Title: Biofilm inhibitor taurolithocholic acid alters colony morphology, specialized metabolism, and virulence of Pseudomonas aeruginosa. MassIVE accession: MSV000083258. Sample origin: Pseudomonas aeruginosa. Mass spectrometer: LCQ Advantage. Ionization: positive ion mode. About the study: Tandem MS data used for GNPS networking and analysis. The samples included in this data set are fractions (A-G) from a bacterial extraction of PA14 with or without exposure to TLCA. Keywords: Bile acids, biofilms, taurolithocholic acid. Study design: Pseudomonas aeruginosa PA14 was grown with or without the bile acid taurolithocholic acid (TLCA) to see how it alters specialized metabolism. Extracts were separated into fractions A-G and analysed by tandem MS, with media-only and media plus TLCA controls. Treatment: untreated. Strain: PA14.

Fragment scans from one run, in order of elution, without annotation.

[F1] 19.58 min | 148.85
data = [(44.58, 3), (104.58, 1), (115.85, 11), (116.55, 100), (134.34, 35), (148.85, 39)]

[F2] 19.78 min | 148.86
data = [(72.79, 3), (84.58, 1), (92.39, 2), (102.70, 3), (116.53, 100), (129.95, 6), (131.01, 2), (134.38, 31), (144.82, 1), (148.82, 25)]

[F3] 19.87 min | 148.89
data = [(84.68, 2), (114.29, 2), (116.49, 100), (119.77, 1), (129.74, 4), (134.40, 26), (135.53, 1), (147.11, 2), (148.80, 47)]

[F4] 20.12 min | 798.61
data = [(455.22, 29), (534.70, 8), (580.41, 30), (602.13, 34), (611.35, 59), (678.93, 33), (753.10, 24), (769.70, 23), (784.05, 45), (787.77, 51), (790.88, 62), (798.54, 100)]

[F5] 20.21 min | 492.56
data = [(232.84, 16), (267.81, 17), (268.68, 48), (282.69, 27), (299.25, 15), (300.56, 30), (305.50, 31), (334.90, 22), (348.74, 21), (352.58, 23), (379.64, 83), (380.96, 58), (393.92, 20), (397.34, 76), (398.39, 48), (409.25, 24), (411.18, 100), (412.20, 84), (412.99, 31), (417.70, 49), (418.58, 60), (427.43, 26), (458.63, 18), (463.22, 16), (464.58, 43), (482.57, 26), (483.31, 17), (492.86, 78)]

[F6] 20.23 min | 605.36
data = [(313.25, 3), (362.68, 3), (369.50, 9), (385.24, 2), (390.77, 2), (410.12, 5), (417.83, 3), (418.51, 1), (424.51, 1), (425.45, 19), (426.29, 3), (430.52, 2), (434.84, 1), (437.18, 5), (483.74, 1), (491.75, 2), (493.01, 33), (493.77, 2), (523.68, 3), (545.08, 1), (549.12, 100), (572.80, 1), (594.91, 15), (596.04, 2), (605.06, 30)]

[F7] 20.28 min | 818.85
data = [(298.40, 29), (413.07, 10), (426.91, 36), (432.48, 22), (447.42, 16), (475.08, 9), (534.09, 10), (546.53, 38), (549.09, 25), (552.78, 11), (576.37, 16), (622.71, 18), (639.15, 63), (703.64, 26), (723.27, 4), (729.81, 38), (753.00, 67), (772.61, 40), (779.27, 5), (781.23, 13), (795.00, 2), (799.89, 19), (801.22, 6), (801.99, 28), (819.13, 100)]

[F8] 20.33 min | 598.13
data = [(184.90, 5), (242.33, 6), (278.89, 4), (297.82, 6), (298.71, 3), (305.97, 11), (354.58, 9), (355.52, 8), (360.64, 3), (361.57, 22), (362.22, 9), (390.96, 4), (402.28, 10), (408.21, 3), (409.49, 6), (410.88, 16), (417.47, 20), (418.47, 29), (467.85, 3), (482.77, 3), (484.33, 6), (485.48, 16), (498.27, 9), (541.29, 100), (542.09, 9), (578.96, 6), (596.42, 4), (598.33, 6)]

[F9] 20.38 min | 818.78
data = [(316.85, 35), (382.95, 46), (426.90, 29), (427.95, 49), (459.31, 41), (546.24, 8), (564.69, 12), (621.99, 45), (623.22, 9), (624.03, 41), (627.24, 100), (663.53, 17), (697.85, 11), (715.12, 26), (770.92, 6), (772.93, 52), (795.43, 42), (799.93, 15), (801.25, 13)]

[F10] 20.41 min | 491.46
data = [(222.52, 6), (231.50, 7), (266.71, 66), (267.37, 12), (299.41, 15), (334.63, 22), (348.77, 15), (350.62, 8), (352.00, 25), (361.55, 14), (369.51, 6), (378.63, 100), (379.77, 15), (393.24, 17), (394.16, 6), (396.01, 9), (396.79, 17), (397.67, 16), (410.35, 42), (411.41, 42), (417.61, 7), (424.25, 8), (426.55, 18), (433.84, 7), (443.10, 15), (466.88, 12), (482.64, 12), (485.57, 13)]

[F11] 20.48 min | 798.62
data = [(351.09, 8), (465.54, 22), (473.01, 27), (477.01, 19), (497.16, 9), (572.79, 12), (602.41, 26), (629.73, 16), (641.30, 49), (664.86, 63), (681.49, 51), (717.47, 4), (730.94, 8), (735.21, 29), (763.43, 9), (776.63, 51), (783.43, 11), (798.36, 100)]

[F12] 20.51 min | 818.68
data = [(300.88, 39), (413.44, 35), (460.12, 42), (465.24, 14), (561.20, 17), (575.86, 41), (589.83, 18), (621.98, 8), (622.91, 100), (627.20, 9), (629.39, 9), (630.19, 16), (648.81, 28), (659.29, 39), (706.49, 10), (718.38, 32), (755.85, 21), (773.40, 38), (780.12, 28), (781.99, 44), (785.94, 13), (787.35, 10), (788.54, 8), (800.35, 49), (801.11, 23), (805.36, 27)]

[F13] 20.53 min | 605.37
data = [(278.37, 1), (313.76, 3), (362.20, 1), (369.32, 3), (370.17, 3), (381.27, 1), (385.60, 1), (410.41, 4), (414.89, 3), (418.29, 5), (424.20, 2), (425.06, 7), (425.92, 21), (436.02, 2), (436.74, 4), (441.09, 2), (464.04, 3), (483.02, 1), (491.39, 1), (493.14, 29), (496.39, 1), (497.88, 2), (549.12, 100), (568.52, 1), (594.37, 4), (595.04, 16), (596.17, 2), (605.08, 36)]

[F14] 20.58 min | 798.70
data = [(410.84, 81), (438.33, 16), (479.22, 13), (511.78, 35), (553.49, 35), (574.96, 23), (618.84, 100), (668.38, 24), (716.25, 7), (717.22, 38), (725.40, 9), (730.89, 51), (777.44, 85)]

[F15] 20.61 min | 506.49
data = [(193.47, 29), (199.19, 44), (229.18, 15), (240.55, 30), (303.88, 12), (325.97, 55), (335.39, 28), (358.71, 19), (368.70, 39), (379.60, 13), (382.52, 100), (389.99, 9), (390.85, 65), (394.16, 5), (401.54, 72), (411.31, 35), (426.51, 48), (443.58, 58), (460.93, 33), (470.87, 16), (474.48, 37), (475.33, 18), (481.55, 96), (488.86, 13), (492.04, 16), (497.38, 37), (506.11, 97)]

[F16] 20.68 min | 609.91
data = [(237.88, 1), (238.59, 5), (266.81, 3), (268.87, 2), (280.93, 3), (282.39, 2), (284.65, 16), (297.30, 2), (298.53, 15), (312.62, 2), (354.74, 100), (370.66, 10), (372.37, 5), (384.92, 2), (385.61, 1), (386.29, 19), (414.79, 4), (497.71, 1), (498.78, 1), (545.62, 1), (576.60, 5), (592.40, 2), (609.84, 2)]

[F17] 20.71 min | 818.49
data = [(371.91, 62), (396.15, 14), (427.16, 36), (453.19, 27), (470.42, 100), (518.87, 25), (536.32, 46), (563.85, 37), (602.16, 26), (612.09, 65), (623.12, 21), (687.16, 30), (706.99, 73), (750.64, 14), (756.01, 7), (772.35, 40), (780.22, 72), (787.56, 27), (799.94, 18), (801.30, 65), (808.06, 47), (816.95, 49)]

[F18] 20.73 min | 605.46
data = [(278.47, 1), (369.40, 6), (372.53, 2), (380.58, 1), (381.60, 2), (403.02, 1), (409.98, 4), (410.73, 2), (416.56, 1), (417.54, 2), (418.64, 4), (425.62, 15), (436.75, 4), (441.38, 1), (490.56, 2), (493.08, 37), (513.90, 2), (541.45, 1), (549.20, 100), (594.86, 16), (595.87, 3), (605.08, 38), (605.69, 1)]

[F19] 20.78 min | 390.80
data = [(112.42, 3), (148.86, 100), (162.92, 4), (166.66, 49), (180.63, 2), (258.79, 2), (259.95, 10), (260.61, 10), (277.95, 6), (278.67, 67)]

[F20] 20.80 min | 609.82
data = [(238.49, 5), (266.80, 4), (268.86, 6), (280.95, 3), (282.45, 1), (284.57, 11), (298.57, 14), (316.32, 1), (354.75, 100), (370.67, 5), (372.48, 3), (386.21, 17), (414.64, 4), (481.63, 1), (576.63, 4), (609.98, 1)]

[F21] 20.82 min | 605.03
data = [(306.13, 9), (352.86, 3), (359.89, 2), (361.36, 3), (362.20, 3), (369.78, 4), (388.26, 2), (390.65, 3), (408.75, 3), (409.87, 12), (416.96, 2), (418.20, 5), (425.53, 20), (436.85, 3), (440.24, 2), (478.04, 4), (482.81, 4), (492.90, 70), (493.54, 2), (513.40, 2), (524.42, 6), (533.18, 3), (549.03, 100), (550.27, 4), (577.66, 3), (590.11, 3), (594.97, 16), (604.90, 18)]

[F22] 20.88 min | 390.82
data = [(112.08, 1), (112.69, 4), (148.88, 100), (162.92, 3), (165.61, 1), (166.64, 50), (180.57, 3), (259.47, 2), (260.33, 18), (278.56, 69)]

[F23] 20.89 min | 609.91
data = [(237.91, 2), (238.57, 4), (252.71, 1), (266.94, 3), (268.79, 3), (280.91, 2), (282.68, 3), (284.61, 14), (298.55, 12), (312.33, 1), (354.76, 100), (370.62, 6), (372.00, 3), (372.62, 3), (385.42, 2), (386.39, 19), (414.79, 2), (488.62, 3), (576.67, 4), (592.61, 1), (609.87, 2)]

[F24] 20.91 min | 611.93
data = [(252.40, 9), (254.73, 5), (270.66, 10), (284.44, 16), (285.63, 8), (298.84, 21), (299.67, 14), (300.60, 5), (313.47, 7), (314.19, 4), (354.79, 81), (355.79, 100), (356.74, 82), (370.57, 9), (371.89, 9), (372.71, 12), (373.83, 5), (374.53, 5), (386.53, 16), (387.41, 15), (388.36, 16), (493.27, 6), (577.39, 10), (578.66, 5), (593.61, 11), (594.58, 14), (610.18, 13), (611.75, 12)]

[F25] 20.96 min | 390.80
data = [(112.58, 2), (148.88, 100), (162.87, 2), (165.90, 4), (166.65, 40), (180.52, 5), (259.28, 2), (260.47, 11), (277.89, 3), (278.66, 66)]

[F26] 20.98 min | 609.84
data = [(238.58, 3), (266.82, 3), (280.86, 3), (282.72, 1), (283.96, 1), (284.67, 14), (298.56, 17), (312.48, 2), (316.12, 2), (354.76, 100), (370.69, 9), (371.60, 2), (372.44, 5), (385.48, 3), (386.43, 16), (414.79, 4), (488.63, 3), (576.66, 2), (592.60, 2)]

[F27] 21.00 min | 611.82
data = [(238.07, 4), (239.43, 2), (281.95, 2), (284.59, 2), (285.73, 2), (286.51, 2), (298.16, 10), (299.20, 9), (313.07, 1), (354.76, 66), (355.77, 100), (356.75, 15), (370.60, 5), (371.75, 8), (372.55, 2), (385.14, 2), (386.44, 10), (387.31, 7), (388.44, 5), (431.50, 2), (443.84, 2), (498.90, 2), (520.79, 1), (522.25, 2), (576.85, 2), (577.61, 11), (578.55, 2), (593.57, 5)]

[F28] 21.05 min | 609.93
data = [(238.60, 5), (252.71, 1), (266.83, 6), (268.77, 1), (280.95, 1), (282.79, 1), (284.64, 15), (297.80, 1), (298.60, 10), (312.58, 2), (316.42, 2), (353.97, 1), (354.75, 100), (370.61, 7), (372.35, 4), (384.99, 1), (386.34, 19), (488.79, 2), (576.71, 5), (592.42, 1)]

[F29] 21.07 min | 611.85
data = [(238.73, 7), (268.64, 4), (280.99, 5), (281.84, 5), (284.65, 10), (285.53, 5), (286.58, 12), (298.35, 17), (299.53, 6), (300.44, 11), (318.50, 3), (354.13, 4), (354.78, 100), (355.74, 91), (356.72, 48), (369.20, 3), (370.60, 3), (371.73, 7), (372.88, 6), (373.51, 4), (385.88, 9), (386.58, 23), (387.66, 19), (388.61, 17), (577.62, 12), (578.80, 4), (593.50, 20), (611.53, 6)]

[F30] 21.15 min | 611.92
data = [(238.57, 7), (281.02, 4), (284.61, 11), (285.45, 16), (286.68, 7), (298.61, 16), (300.80, 5), (313.53, 5), (316.40, 6), (354.78, 100), (355.77, 71), (356.68, 75), (370.44, 7), (371.97, 10), (373.05, 9), (386.21, 17), (386.87, 11), (387.62, 17), (388.49, 12), (415.31, 4), (436.82, 5), (489.87, 6), (502.88, 12), (557.96, 4), (578.75, 12), (593.34, 11), (594.09, 9), (611.96, 13)]
